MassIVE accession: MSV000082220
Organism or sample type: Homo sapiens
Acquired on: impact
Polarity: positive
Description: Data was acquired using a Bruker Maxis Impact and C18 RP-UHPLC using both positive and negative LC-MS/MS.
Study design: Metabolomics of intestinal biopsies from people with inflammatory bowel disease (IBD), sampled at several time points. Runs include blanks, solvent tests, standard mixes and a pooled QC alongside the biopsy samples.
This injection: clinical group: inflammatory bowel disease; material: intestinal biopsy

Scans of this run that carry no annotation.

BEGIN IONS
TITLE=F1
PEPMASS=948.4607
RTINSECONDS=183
316.1134 100
387.1486 61
227.0671 27
245.0754 23
948.4658 23
288.1186 16
301.1498 16
388.1557 15
258.1101 10
486.2228 10
187.0710 9
317.1170 9
286.1370 8
286.1036 8
143.1160 7
217.0777 7
814.3835 5
372.1867 5
215.1051 5
943.4212 5
918.4767 4
622.0234 4
700.3278 4
84.0816 4
502.1736 4
END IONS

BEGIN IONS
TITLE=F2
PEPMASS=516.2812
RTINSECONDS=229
516.2820 100
513.2722 5
END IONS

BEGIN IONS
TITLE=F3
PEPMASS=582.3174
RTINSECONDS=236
582.3223 100
579.3206 9
133.0837 6
558.0178 4
END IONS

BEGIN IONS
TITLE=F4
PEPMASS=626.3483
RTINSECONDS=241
623.0305 100
624.0315 27
541.0072 11
622.0280 4
559.0192 4
626.3441 4
478.9892 3
542.0088 3
477.9890 3
476.9926 2
540.0062 2
END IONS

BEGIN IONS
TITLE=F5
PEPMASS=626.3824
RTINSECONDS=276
623.0299 100
624.0317 26
541.0054 11
559.0152 4
622.0274 3
540.0051 3
542.0093 3
478.9873 3
456.9903 2
477.9858 2
END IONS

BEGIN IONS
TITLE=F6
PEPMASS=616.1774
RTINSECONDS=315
616.1748 100
557.1633 30
540.0064 12
558.1652 12
614.1786 5
558.0143 5
477.9879 4
393.9695 4
475.9918 3
415.9706 3
455.9893 3
555.1739 3
413.9735 2
559.1627 2
331.9568 2
333.9493 1
102.0673 1
498.1482 1
247.9292 1
411.9815 1
351.9582 1
END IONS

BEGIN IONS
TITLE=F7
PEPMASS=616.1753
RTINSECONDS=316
616.1754 100
557.1625 35
558.1649 14
614.1802 7
559.1698 2
555.1668 2
498.1493 2
540.0040 1
556.1710 1
558.0135 1
475.9880 1
END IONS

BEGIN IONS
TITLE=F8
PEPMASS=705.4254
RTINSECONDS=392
705.4167 100
177.1096 9
702.4064 8
247.2046 6
89.0581 6
133.0844 5
644.0172 5
451.2231 4
121.0592 4
END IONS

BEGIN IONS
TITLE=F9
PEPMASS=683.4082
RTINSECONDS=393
683.4058 100
133.0838 7
622.0254 5
363.1770 4
680.9017 4
END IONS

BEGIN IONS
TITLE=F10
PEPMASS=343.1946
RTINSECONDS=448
343.1932 100
183.0298 3
151.0069 3
263.0973 3
193.0553 3
211.0647 3
241.0752 3
105.0020 2
189.0412 2
171.0336 2
END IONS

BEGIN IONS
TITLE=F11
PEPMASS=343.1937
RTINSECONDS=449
343.1933 100
123.0103 4
281.1046 4
211.0614 4
183.0293 3
128.9846 3
171.0369 3
201.0406 3
151.0068 2
189.0396 2
193.0509 2
END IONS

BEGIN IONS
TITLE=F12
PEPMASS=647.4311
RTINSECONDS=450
343.1941 100
361.2058 29
344.1981 27
362.2068 9
645.4161 6
349.2097 5
327.2159 4
345.2012 4
END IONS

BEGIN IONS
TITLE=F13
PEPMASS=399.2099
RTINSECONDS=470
339.2198 100
321.2102 36
357.2341 30
340.2244 23
358.2337 7
322.2145 6
END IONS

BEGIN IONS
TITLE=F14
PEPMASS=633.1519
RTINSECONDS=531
633.1476 100
357.0638 16
223.0640 8
359.0307 5
360.0315 5
END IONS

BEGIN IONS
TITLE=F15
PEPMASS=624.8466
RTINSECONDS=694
622.0272 100
623.0328 14
540.0052 10
226.9510 6
558.0131 5
158.9620 4
216.9221 3
477.9869 2
475.9963 2
END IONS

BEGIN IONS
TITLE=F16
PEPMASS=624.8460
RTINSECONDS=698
622.0273 100
623.0306 16
540.0063 11
477.9884 6
158.9633 6
216.9218 6
226.9516 5
558.0165 5
455.9896 4
475.9904 3
541.0065 3
393.9647 2
621.4191 2
END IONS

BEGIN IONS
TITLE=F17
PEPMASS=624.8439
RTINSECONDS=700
622.0261 100
623.0300 18
540.0040 11
226.9497 9
158.9630 6
477.9869 5
558.0115 5
90.9766 3
393.9661 3
216.9222 3
475.9940 3
413.9732 2
455.9909 2
END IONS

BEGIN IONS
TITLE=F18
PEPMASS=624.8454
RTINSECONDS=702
622.0273 100
623.0296 18
540.0033 11
226.9505 8
558.0123 8
477.9884 6
158.9651 4
216.9209 4
475.9883 3
455.9900 3
393.9715 2
331.9558 2
END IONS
